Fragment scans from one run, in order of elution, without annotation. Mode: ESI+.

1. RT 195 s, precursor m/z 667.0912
125.1402 [4]
192.0319 [5]
220.8804 [7]
227.9276 [11]
282.8988 [8]
291.9359 [9]
296.0250 [14]
300.9161 [9]
304.8734 [7]
333.7845 [6]
349.9404 [9]
359.9128 [8]
381.1727 [16]
393.9548 [5]
411.9879 [9]
452.6870 [7]
475.9948 [10]
536.9471 [3]
540.0101 [7]
622.0356 [100]
622.3452 [8]
623.0140 [13]

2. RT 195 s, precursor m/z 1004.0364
649.1564 [13]
696.8151 [12]
714.6895 [8]
791.5329 [4]
800.9465 [10]
939.9583 [7]
943.9936 [100]
944.9443 [10]
944.9973 [39]
945.9863 [16]
946.6342 [5]
947.7699 [3]
958.0372 [13]
984.5657 [3]

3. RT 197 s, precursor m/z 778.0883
140.0665 [38]
226.0771 [23]
297.9305 [26]
308.9666 [20]
383.9381 [39]
425.9383 [21]
429.9687 [23]
482.9213 [24]
485.9377 [12]
528.5687 [13]
541.9478 [13]
561.9801 [21]
562.9695 [12]
605.0065 [19]
608.9235 [35]
609.7831 [15]
614.3162 [30]
618.6702 [14]
680.7420 [17]
694.0027 [100]
736.0366 [42]
737.0396 [29]

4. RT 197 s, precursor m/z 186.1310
75.0273 [43]
127.0924 [24]
133.9310 [30]
141.9999 [45]
145.1081 [29]
145.9271 [43]
147.0966 [6]
151.0779 [44]
158.1203 [48]
163.1211 [100]
163.9408 [46]
164.1230 [64]
181.9446 [33]

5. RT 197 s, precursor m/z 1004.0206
224.1022 [17]
417.9626 [11]
420.6566 [13]
528.9286 [9]
575.8068 [10]
583.2986 [19]
595.3583 [16]
618.8934 [14]
656.9898 [13]
692.8248 [14]
740.8590 [9]
785.3617 [8]
870.7698 [11]
883.9131 [14]
902.0538 [14]
929.6740 [9]
943.9841 [100]
944.2507 [18]
944.9393 [17]
944.9813 [26]
946.0239 [15]
957.9996 [17]

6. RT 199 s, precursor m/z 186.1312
87.0280 [21]
116.9728 [13]
141.9515 [19]
142.0832 [16]
145.1013 [39]
145.1327 [27]
145.1790 [4]
146.9974 [21]
163.1127 [100]
168.0985 [15]
181.1251 [41]
186.1279 [83]

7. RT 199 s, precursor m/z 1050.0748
129.0527 [100]
439.9083 [9]
502.8629 [11]
551.6060 [3]
609.8591 [13]
656.7327 [7]
675.9805 [9]
694.0458 [9]
792.4807 [10]
833.1476 [12]
850.7816 [10]
935.9651 [11]
943.9802 [9]
1006.9946 [5]
1009.2155 [2]
1013.9370 [15]

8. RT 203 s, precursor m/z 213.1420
90.9043 [14]
131.9330 [17]
143.9929 [17]
195.1330 [13]
213.1430 [100]

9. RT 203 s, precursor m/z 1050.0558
129.0525 [100]
134.1017 [23]
343.1259 [6]
412.6599 [14]
473.8525 [11]
474.4995 [4]
490.6984 [10]
552.8485 [9]
616.7371 [4]
696.9991 [9]
725.1788 [13]
775.5278 [7]
922.0222 [7]
944.9903 [8]
991.1515 [12]
1005.9884 [10]

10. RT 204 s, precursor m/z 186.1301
114.9713 [27]
119.9776 [14]
121.0730 [12]
127.0973 [21]
128.1026 [13]
130.1219 [12]
142.0874 [14]
145.1057 [30]
145.9304 [16]
146.9357 [8]
147.8100 [4]
161.0869 [10]
163.1146 [63]
164.1051 [15]
181.1263 [10]
186.1304 [100]

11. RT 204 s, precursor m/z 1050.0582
129.0545 [100]
130.0571 [13]
228.1172 [11]
370.8264 [10]
912.5901 [9]
926.4545 [16]
943.9813 [7]
944.0298 [8]
960.9829 [19]
979.1194 [8]
1005.9486 [10]

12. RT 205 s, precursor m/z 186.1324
97.0467 [7]
100.9314 [8]
111.0623 [8]
118.9441 [8]
127.0927 [36]
128.9522 [9]
142.0970 [10]
144.9043 [4]
145.1055 [28]
145.9318 [11]
146.9571 [4]
153.9527 [6]
162.1020 [8]
163.1122 [52]
163.9383 [3]
186.1304 [100]

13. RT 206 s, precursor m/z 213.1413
105.0288 [6]
128.0328 [20]
131.0275 [25]
131.9292 [10]
132.0002 [4]
179.0993 [17]
195.1311 [15]
197.1264 [9]
213.1431 [100]

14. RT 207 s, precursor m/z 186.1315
145.1057 [29]
163.1145 [100]
164.1116 [44]
168.0857 [40]

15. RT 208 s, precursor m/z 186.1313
77.0260 [25]
117.0739 [25]
126.9666 [30]
127.0863 [32]
129.9979 [22]
145.1025 [18]
145.9555 [22]
163.1140 [100]
163.9788 [3]
186.1337 [71]

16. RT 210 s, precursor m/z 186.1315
117.9337 [30]
127.0944 [61]
128.9560 [21]
142.0708 [8]
142.9643 [27]
143.0875 [39]
143.9753 [28]
145.1028 [39]
163.1145 [100]

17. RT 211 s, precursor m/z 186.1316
107.0527 [35]
145.1027 [24]
145.1140 [36]
146.0979 [27]
163.1134 [88]
181.1206 [37]
186.1316 [100]

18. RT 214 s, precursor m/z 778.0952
157.0708 [31]
228.1175 [33]
229.1169 [17]
294.8215 [25]
297.9266 [16]
317.9455 [59]
343.9171 [24]
347.9982 [26]
402.7288 [46]
449.9600 [17]
482.9475 [24]
493.2694 [36]
503.8481 [22]
539.7031 [16]
541.9760 [47]
559.7120 [26]
661.7516 [16]
688.0854 [24]
693.9938 [100]
700.8184 [20]
735.9773 [30]
736.0338 [62]

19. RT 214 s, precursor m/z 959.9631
83.0247 [24]
344.8951 [20]
385.8782 [31]
421.9390 [14]
486.9326 [10]
488.8275 [12]
506.7749 [14]
583.5374 [14]
654.2505 [22]
666.5737 [13]
721.8019 [12]
758.6022 [12]
768.8672 [17]
768.9815 [20]
825.8137 [12]
864.6596 [13]
899.5626 [11]
921.8317 [8]
922.0040 [14]
957.9940 [48]
958.1058 [14]
959.9647 [100]

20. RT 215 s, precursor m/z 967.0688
207.0266 [1]
229.9222 [2]
238.9559 [2]
248.9153 [1]
297.9077 [1]
314.8224 [1]
321.9291 [2]
358.9896 [1]
543.9556 [1]
545.9434 [2]
565.9451 [2]
598.8969 [1]
658.9763 [1]
677.9777 [6]
678.9703 [2]
789.9770 [12]
852.7312 [2]
921.8526 [1]
922.0115 [100]
923.0176 [19]
924.0474 [2]
927.2142 [1]

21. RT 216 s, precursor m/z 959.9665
181.0671 [10]
319.8952 [9]
332.0935 [6]
404.8078 [6]
420.7441 [6]
449.7345 [14]
454.9466 [10]
501.7195 [6]
502.9667 [10]
535.7454 [6]
568.6093 [13]
621.9459 [6]
717.1561 [11]
717.7184 [7]
722.6647 [8]
784.1953 [7]
792.7479 [6]
812.9290 [6]
889.0818 [8]
899.8440 [6]
957.9808 [23]
959.9697 [100]

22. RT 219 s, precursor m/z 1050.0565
129.0538 [100]
140.0690 [19]
196.0982 [23]
387.0728 [9]
498.8253 [22]
524.9414 [12]
545.0005 [18]
577.0090 [12]
599.5495 [14]
674.9824 [10]
693.9280 [15]
695.5977 [10]
767.5981 [15]
776.8530 [12]
808.0128 [9]
843.7830 [13]
901.9843 [18]
909.0193 [12]
919.6938 [19]
945.0229 [13]
1033.2219 [11]
1047.9633 [12]

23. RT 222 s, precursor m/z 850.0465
226.1033 [7]
227.1030 [5]
229.9173 [7]
248.9193 [8]
337.9428 [4]
339.9492 [7]
348.9676 [7]
357.9498 [8]
451.9504 [7]
471.9612 [9]
564.0072 [4]
564.9866 [5]
635.9887 [5]
655.9719 [10]
675.9880 [9]
721.8674 [5]
726.9217 [4]
742.6246 [8]
777.9978 [4]
808.0023 [100]
809.0092 [16]
850.0538 [14]

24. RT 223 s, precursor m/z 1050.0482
127.0762 [13]
129.0521 [100]
130.0561 [19]
200.8652 [19]
278.2007 [4]
393.9536 [13]
406.9293 [11]
420.6612 [16]
424.8848 [11]
443.0318 [9]
488.6797 [11]
489.8564 [10]
696.7451 [9]
720.9748 [5]
776.9653 [13]
877.5641 [10]
944.0087 [14]
1005.9984 [10]

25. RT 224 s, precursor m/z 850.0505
175.9891 [10]
227.9284 [16]
337.2325 [8]
339.9285 [8]
353.1127 [8]
359.9437 [15]
451.9695 [13]
478.4491 [9]
480.9847 [8]
502.7194 [13]
523.9372 [8]
583.9707 [8]
611.7344 [10]
617.8444 [11]
675.9789 [14]
711.9969 [7]
732.0138 [9]
808.0060 [100]
808.9855 [16]
810.0089 [11]
827.2746 [13]
850.0396 [41]

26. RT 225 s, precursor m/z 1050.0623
129.0527 [100]
176.1270 [16]
326.7937 [10]
335.2672 [12]
341.7999 [12]
416.9011 [5]
448.7921 [5]
577.3103 [9]
586.7380 [5]
643.0491 [7]
644.0011 [6]
702.5909 [10]
705.6494 [6]
749.5267 [8]
788.5170 [7]
928.7682 [7]
934.7152 [7]
940.6542 [6]
943.9771 [6]
971.0027 [5]
986.7032 [7]
1005.9445 [6]

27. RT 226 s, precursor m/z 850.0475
226.1140 [5]
261.1084 [6]
288.0573 [5]
319.9326 [11]
370.9555 [5]
388.9907 [6]
391.9241 [6]
411.9443 [5]
431.9555 [5]
432.9638 [6]
434.9109 [5]
523.9498 [5]
564.9657 [5]
597.2794 [6]
655.9628 [6]
675.9881 [13]
676.9468 [7]
763.4755 [5]
800.1700 [5]
807.9974 [100]
809.0011 [19]
850.0496 [30]

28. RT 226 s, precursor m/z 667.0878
187.1133 [18]
225.9302 [16]
248.9802 [18]
254.9276 [15]
269.9394 [9]
291.9475 [13]
302.9728 [13]
309.1326 [12]
330.0200 [15]
394.9911 [11]
411.9196 [19]
476.0039 [12]
477.9953 [10]
540.0028 [33]
606.8936 [11]
613.9028 [21]
618.8387 [19]
622.0363 [100]
623.0386 [40]
624.0585 [12]
624.1368 [11]
625.0328 [14]

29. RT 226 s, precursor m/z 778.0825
225.0053 [12]
278.1642 [7]
297.9226 [18]
300.9355 [20]
338.0018 [16]
358.0225 [9]
364.8840 [11]
368.7245 [7]
374.2131 [21]
411.2336 [10]
502.0053 [15]
612.0273 [12]
626.8967 [11]
646.0732 [7]
659.6062 [8]
693.9896 [100]
695.0170 [38]
710.9595 [13]
725.9673 [10]
736.0465 [25]
746.6705 [13]
778.0889 [14]

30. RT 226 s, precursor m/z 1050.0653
129.0508 [100]
240.9897 [9]
259.1324 [11]
415.3359 [13]
416.7217 [5]
464.9044 [12]
547.8777 [9]
550.6449 [19]
551.1938 [9]
598.6866 [13]
643.9879 [9]
670.7702 [9]
738.9634 [15]
808.4332 [12]
828.8964 [4]
921.9893 [18]
923.0512 [16]
944.0420 [14]
1012.8538 [6]
1015.5516 [4]
1046.9674 [9]

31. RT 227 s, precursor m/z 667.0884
205.9599 [9]
256.1110 [12]
329.9585 [9]
343.7669 [10]
355.9413 [12]
393.9617 [8]
411.9779 [8]
433.9308 [11]
455.9805 [14]
540.0229 [11]
541.1136 [6]
548.0602 [7]
576.7150 [8]
590.7911 [11]
602.0154 [7]
608.9047 [8]
622.0264 [100]
622.0931 [14]
623.0377 [28]
624.0037 [7]
624.0403 [12]
628.0124 [10]

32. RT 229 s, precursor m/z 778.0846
138.9051 [15]
280.7589 [27]
323.9371 [17]
366.0584 [15]
436.8161 [15]
437.9319 [13]
449.9669 [5]
525.1793 [15]
531.0931 [14]
541.9548 [16]
591.9220 [12]
601.6006 [12]
672.8881 [10]
683.8839 [27]
693.9892 [100]
736.0604 [8]
737.0554 [26]
740.0276 [12]
752.9857 [11]
778.0848 [22]

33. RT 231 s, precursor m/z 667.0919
248.9843 [12]
270.0837 [12]
331.9447 [8]
340.2068 [2]
373.9689 [11]
396.9460 [12]
413.9733 [7]
415.9750 [11]
424.6761 [10]
442.3174 [11]
455.9838 [8]
475.6975 [6]
519.8318 [3]
540.0031 [12]
558.0266 [8]
586.0291 [9]
606.7395 [5]
622.0355 [100]
623.0219 [23]
624.2123 [4]
624.9385 [3]
627.5300 [3]

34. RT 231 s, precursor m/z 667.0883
202.0973 [6]
227.9255 [7]
229.9161 [11]
233.0303 [9]
269.1683 [8]
280.8478 [8]
289.9398 [6]
290.9281 [9]
310.9558 [9]
327.0820 [6]
331.9499 [5]
363.0116 [5]
425.9737 [10]
487.0934 [5]
539.9891 [5]
616.7682 [7]
622.0303 [100]
622.1248 [5]
622.2131 [8]
623.0146 [11]
655.7730 [5]
664.4061 [13]

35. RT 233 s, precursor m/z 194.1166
107.0672 [31]
160.9763 [7]
194.1142 [100]

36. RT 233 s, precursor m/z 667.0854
228.1135 [8]
249.9988 [6]
270.0082 [4]
280.8378 [11]
333.9499 [11]
356.7373 [6]
373.9555 [11]
380.7741 [7]
393.9598 [4]
395.9608 [8]
413.9820 [7]
468.9633 [8]
516.9637 [7]
602.9463 [7]
603.7041 [5]
608.9702 [8]
618.9243 [9]
621.9018 [2]
622.0304 [100]
623.0028 [4]
623.0477 [9]
624.0448 [5]

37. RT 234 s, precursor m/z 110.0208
89.5071 [40]
96.9968 [15]
97.5158 [19]
98.5101 [100]
98.8128 [3]
99.2293 [5]
110.0179 [8]

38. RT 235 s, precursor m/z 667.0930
174.0763 [8]
214.0775 [10]
267.9393 [9]
288.9407 [30]
289.9482 [20]
333.9493 [9]
335.9569 [8]
337.1100 [12]
393.9736 [18]
409.3923 [4]
445.8457 [3]
447.8856 [10]
492.9398 [7]
527.5807 [11]
539.9979 [8]
541.0123 [14]
575.8803 [9]
622.0224 [100]
622.1105 [13]
623.0432 [4]
624.6252 [6]

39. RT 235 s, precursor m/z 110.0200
87.0037 [19]
90.0224 [3]
98.8979 [5]
99.0134 [31]
110.0210 [100]

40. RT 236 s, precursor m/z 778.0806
228.1144 [15]
299.9240 [13]
304.0601 [11]
368.9821 [13]
369.9365 [18]
449.9577 [19]
450.9319 [19]
488.5977 [12]
561.9622 [27]
574.7567 [10]
582.9331 [17]
648.9437 [11]
653.9250 [17]
670.7281 [21]
693.9935 [100]
695.0010 [32]
703.6756 [13]
706.7230 [23]
727.7031 [17]
736.0356 [17]
736.9886 [14]
738.6126 [11]

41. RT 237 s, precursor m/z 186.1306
83.0821 [4]
99.0638 [10]
120.9787 [5]
127.0937 [6]
128.0972 [6]
145.1039 [56]
145.9297 [4]
146.1065 [16]
158.1222 [7]
161.9650 [5]
163.1146 [100]
163.1486 [7]
163.9423 [4]
164.1152 [14]
168.1050 [6]
181.1254 [5]
186.1298 [81]

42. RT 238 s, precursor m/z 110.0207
77.9976 [60]
90.0060 [100]
98.8784 [31]
99.0164 [92]
110.0197 [75]

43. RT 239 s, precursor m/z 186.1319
99.0602 [14]
99.9731 [13]
115.0614 [16]
117.0682 [5]
118.0060 [15]
127.0938 [38]
127.1336 [5]
127.1672 [3]
127.8842 [4]
128.0972 [16]
130.1207 [12]
135.0831 [19]
141.1152 [5]
145.1028 [100]
146.1084 [17]
159.1200 [13]
163.1149 [64]
163.9364 [20]
164.1206 [24]
181.1237 [13]
182.1221 [12]
186.1312 [94]

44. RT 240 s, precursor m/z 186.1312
75.0235 [17]
95.0149 [9]
101.9408 [7]
127.0944 [18]
128.0958 [16]
141.0477 [9]
143.9922 [9]
145.0176 [4]
145.1039 [61]
146.1058 [8]
147.1051 [13]
161.0921 [9]
163.1152 [100]
164.1181 [16]
168.0941 [5]
181.1289 [8]
186.1302 [97]

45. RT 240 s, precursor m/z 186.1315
89.0435 [4]
119.9757 [5]
127.0948 [15]
141.9612 [4]
145.1046 [68]
145.9265 [7]
146.1097 [10]
158.1235 [5]
163.1156 [100]
164.1373 [5]
169.0919 [2]
179.9435 [4]
181.1228 [10]
181.9561 [4]
182.1224 [4]
186.1317 [77]

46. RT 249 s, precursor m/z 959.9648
129.0472 [18]
224.0862 [19]
256.1432 [15]
304.9697 [14]
390.7298 [16]
408.7341 [12]
451.9558 [16]
633.7139 [12]
644.5969 [13]
664.7542 [13]
670.3580 [12]
697.7422 [15]
825.9634 [12]
841.8778 [10]
843.6763 [8]
881.0378 [13]
883.0372 [8]
903.6989 [13]
917.5289 [12]
957.9418 [16]
957.9975 [29]
959.9678 [100]

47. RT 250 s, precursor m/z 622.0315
191.9527 [3]
227.9335 [6]
227.9906 [2]
264.9735 [3]
270.9403 [2]
287.9451 [2]
289.9446 [6]
290.9264 [2]
291.9366 [5]
331.9456 [6]
332.9492 [5]
334.2115 [3]
351.9609 [4]
352.9259 [2]
393.9691 [6]
414.9702 [3]
440.0375 [2]
477.9947 [4]
540.0024 [11]
558.0090 [4]
592.6147 [3]
622.0316 [100]

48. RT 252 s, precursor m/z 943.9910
251.1630 [6]
256.9007 [5]
267.9898 [5]
359.1800 [5]
379.9129 [5]
394.8562 [3]
425.8239 [6]
481.8459 [5]
592.8509 [6]
663.8689 [4]
675.0851 [5]
687.5369 [4]
713.7380 [7]
720.8459 [6]
722.8982 [5]
772.6761 [5]
836.8937 [6]
843.4541 [7]
922.5119 [4]
925.4140 [6]
932.7731 [10]
943.9965 [100]

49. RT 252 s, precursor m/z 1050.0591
129.0490 [100]
290.0374 [13]
458.7682 [14]
577.7945 [13]
626.0045 [23]
691.7900 [14]
720.4071 [14]
740.4865 [5]
795.7922 [13]
847.7229 [27]
870.6167 [6]
906.6488 [12]
928.6459 [14]
943.8825 [15]
944.9886 [21]
1047.7695 [19]

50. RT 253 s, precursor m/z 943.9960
153.0641 [7]
216.1050 [7]
304.1314 [4]
365.0356 [8]
397.2184 [5]
438.6649 [4]
447.9123 [5]
537.5696 [7]
565.1022 [4]
616.8961 [3]
628.1161 [6]
724.5834 [4]
751.1384 [6]
772.0597 [10]
772.6409 [6]
772.8826 [5]
792.8753 [6]
828.8639 [3]
860.9624 [4]
873.7612 [4]
897.6098 [7]
943.9915 [100]

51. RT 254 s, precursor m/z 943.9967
197.8913 [4]
304.7432 [3]
362.9053 [4]
377.9515 [3]
469.2344 [4]
480.6999 [3]
511.9775 [4]
541.9112 [4]
557.7739 [3]
572.3141 [3]
601.6926 [2]
638.0124 [3]
694.7017 [2]
710.6319 [3]
748.5379 [7]
764.3574 [4]
777.0763 [3]
818.9570 [2]
839.4742 [4]
903.9834 [3]
906.0021 [2]
943.9879 [100]

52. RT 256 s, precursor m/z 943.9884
338.1446 [5]
359.8141 [8]
450.9977 [6]
455.9387 [4]
474.7228 [9]
488.2800 [10]
488.7941 [9]
571.7794 [2]
619.1036 [9]
624.0050 [7]
652.4922 [5]
675.9037 [6]
707.0833 [8]
722.8847 [13]
760.9861 [6]
832.5421 [6]
841.2505 [11]
864.0430 [5]
875.5051 [10]
908.6799 [8]
943.9946 [100]

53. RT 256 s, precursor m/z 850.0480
162.9167 [5]
245.9354 [5]
247.9339 [4]
269.9464 [5]
299.9217 [7]
319.9294 [16]
348.9749 [5]
359.9474 [5]
387.9616 [5]
420.0531 [5]
518.6236 [5]
544.9275 [4]
622.0234 [4]
630.0916 [5]
675.9922 [24]
677.1095 [4]
695.9932 [5]
808.0012 [100]
809.0113 [12]
809.0510 [9]
810.0013 [12]
850.0511 [23]

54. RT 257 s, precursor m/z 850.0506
229.9195 [5]
244.9244 [4]
245.9329 [5]
343.1385 [5]
430.1915 [4]
439.8131 [8]
446.7079 [5]
495.9466 [6]
500.9911 [5]
523.9507 [5]
543.9620 [6]
559.8153 [4]
583.9815 [6]
606.7267 [4]
655.9770 [6]
675.9831 [24]
695.9819 [4]
808.0038 [100]
809.0105 [13]
809.1989 [5]
828.9854 [5]
850.0580 [15]

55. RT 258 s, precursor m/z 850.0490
206.9152 [7]
228.1183 [12]
238.9572 [6]
266.9246 [6]
292.9250 [8]
299.9376 [10]
317.9518 [6]
319.9329 [7]
329.9700 [7]
411.9598 [8]
412.1168 [6]
457.9557 [7]
471.7559 [8]
579.0005 [8]
675.9854 [27]
696.0110 [6]
737.8028 [8]
787.0065 [8]
808.0035 [100]
809.0230 [11]
810.0116 [8]
850.0363 [21]

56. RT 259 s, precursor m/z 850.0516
136.1626 [6]
230.1188 [3]
259.9537 [5]
319.9394 [4]
351.9348 [3]
431.9352 [3]
471.9600 [7]
563.9829 [4]
565.9836 [4]
581.9704 [3]
655.9806 [4]
675.9705 [5]
676.9670 [5]
678.0020 [4]
678.9579 [4]
713.6505 [4]
722.9205 [4]
803.1416 [4]
808.0012 [100]
809.0143 [11]
826.5741 [10]
850.0429 [40]

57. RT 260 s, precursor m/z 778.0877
235.9677 [16]
290.7977 [17]
318.0108 [15]
337.9346 [14]
338.0205 [13]
357.9461 [11]
367.9495 [7]
372.8994 [14]
378.3019 [8]
409.9318 [11]
425.2104 [14]
450.1267 [13]
480.4864 [9]
521.8030 [11]
693.9943 [100]
694.3035 [12]
694.9984 [17]
709.8571 [12]
736.0357 [27]
738.7085 [13]
742.8104 [13]
742.9079 [10]

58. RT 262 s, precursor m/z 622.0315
206.9693 [5]
227.9799 [5]
247.9320 [6]
248.9196 [7]
254.9293 [3]
273.8726 [4]
285.9537 [4]
287.9421 [7]
329.9536 [5]
331.9497 [4]
336.9604 [5]
358.8341 [3]
373.9658 [4]
413.9714 [4]
435.9941 [4]
453.6886 [4]
455.9797 [6]
477.9880 [9]
478.9563 [4]
540.0026 [14]
558.0265 [5]
622.0283 [100]

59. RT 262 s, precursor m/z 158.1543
99.0827 [42]
106.9917 [35]
117.9335 [32]
117.9533 [30]
158.1566 [100]

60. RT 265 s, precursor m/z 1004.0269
84.0783 [12]
226.1096 [7]
250.1229 [4]
304.9297 [7]
589.7469 [5]
615.7705 [9]
635.9064 [5]
657.1954 [6]
667.0223 [5]
794.6644 [5]
800.7161 [9]
817.6936 [5]
851.1869 [6]
897.6240 [5]
914.4109 [5]
927.0740 [5]
943.9926 [100]
944.9714 [16]
945.0311 [19]
957.9972 [5]
969.9150 [6]
999.8398 [6]

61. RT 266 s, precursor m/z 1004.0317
151.9909 [10]
326.9846 [15]
370.7512 [10]
388.8120 [9]
395.8299 [13]
408.9087 [16]
457.0862 [8]
468.9992 [11]
486.2153 [11]
583.7780 [10]
594.7544 [10]
700.5196 [11]
750.7154 [11]
763.9713 [11]
837.8179 [11]
928.8109 [10]
940.6921 [9]
943.9777 [100]
944.0189 [66]
944.9721 [19]
958.9814 [9]
964.8201 [9]

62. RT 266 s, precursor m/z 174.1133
131.9313 [100]
132.0096 [31]
132.9282 [27]
133.9323 [65]
151.9296 [43]
158.0986 [47]
169.9537 [26]
174.1106 [70]

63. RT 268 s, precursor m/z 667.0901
330.7552 [13]
347.1150 [12]
352.9409 [9]
356.7434 [12]
358.8688 [8]
365.0020 [11]
387.9482 [10]
395.9350 [8]
410.8793 [9]
459.1423 [18]
467.6972 [9]
482.6964 [11]
494.0422 [12]
497.0450 [9]
558.0092 [9]
570.5610 [9]
574.3517 [9]
606.7487 [12]
619.1856 [8]
622.0350 [100]
622.1556 [9]
624.0482 [9]

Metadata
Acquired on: maXis
Run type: blank
Project: skin swabs
